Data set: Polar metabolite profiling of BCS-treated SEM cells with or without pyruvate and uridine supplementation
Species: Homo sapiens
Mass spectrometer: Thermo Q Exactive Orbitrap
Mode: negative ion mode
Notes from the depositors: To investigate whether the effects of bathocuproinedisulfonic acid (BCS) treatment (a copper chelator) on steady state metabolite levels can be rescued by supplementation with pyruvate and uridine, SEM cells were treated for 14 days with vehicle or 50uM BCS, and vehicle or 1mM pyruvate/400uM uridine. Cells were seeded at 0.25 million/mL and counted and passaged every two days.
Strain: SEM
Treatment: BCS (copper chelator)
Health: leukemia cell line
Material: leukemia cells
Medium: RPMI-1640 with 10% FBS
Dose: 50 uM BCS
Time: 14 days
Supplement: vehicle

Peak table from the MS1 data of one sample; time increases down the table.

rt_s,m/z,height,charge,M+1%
366,383.047,9.5e5,1,17
366,192.023,6.3e5,-,-
366,115.004,3.1e5,-,-
366,187.022,2.9e5,-,-
366,229.976,2.8e5,-,-
366,127.004,1.9e5,-,-
366,247.011,1.6e5,-,-
366,573.031,1.6e5,-,-
366,564.022,1.6e5,-,-
366,158.127,1.3e5,-,-
366,608.975,1.2e5,-,-
366,241.217,1.2e5,-,-
366,216.030,1.1e5,-,-
366,173.082,8.3e4,-,-
366,116.983,8.1e4,-,-
366,317.043,7.5e4,-,-
366,231.012,6.7e4,-,-
366,605.004,6.0e4,-,-
367,263.041,8.2e4,-,-
368,226.996,4.9e5,-,-
368,401.057,2.4e5,-,-
368,152.035,1.1e5,-,-
368,72.993,1.1e5,-,-
368,229.010,7.7e4,-,-
368,367.990,7.7e4,-,-
368,419.068,7.6e4,-,-
368,480.071,7.5e4,-,-
368,86.025,6.9e4,-,-
369,115.076,9.2e5,-,-
369,289.037,5.2e5,-,-
369,124.988,2.3e5,-,-
369,422.003,1.8e5,-,-
369,339.200,1.6e5,-,-
369,288.041,1.4e5,-,-
369,157.051,1.3e5,-,-
369,365.055,7.5e4,-,-
371,556.024,8.8e5,-,-
371,205.035,1.0e5,-,-
372,408.059,5.1e5,-,-
372,273.976,4.8e5,-,-
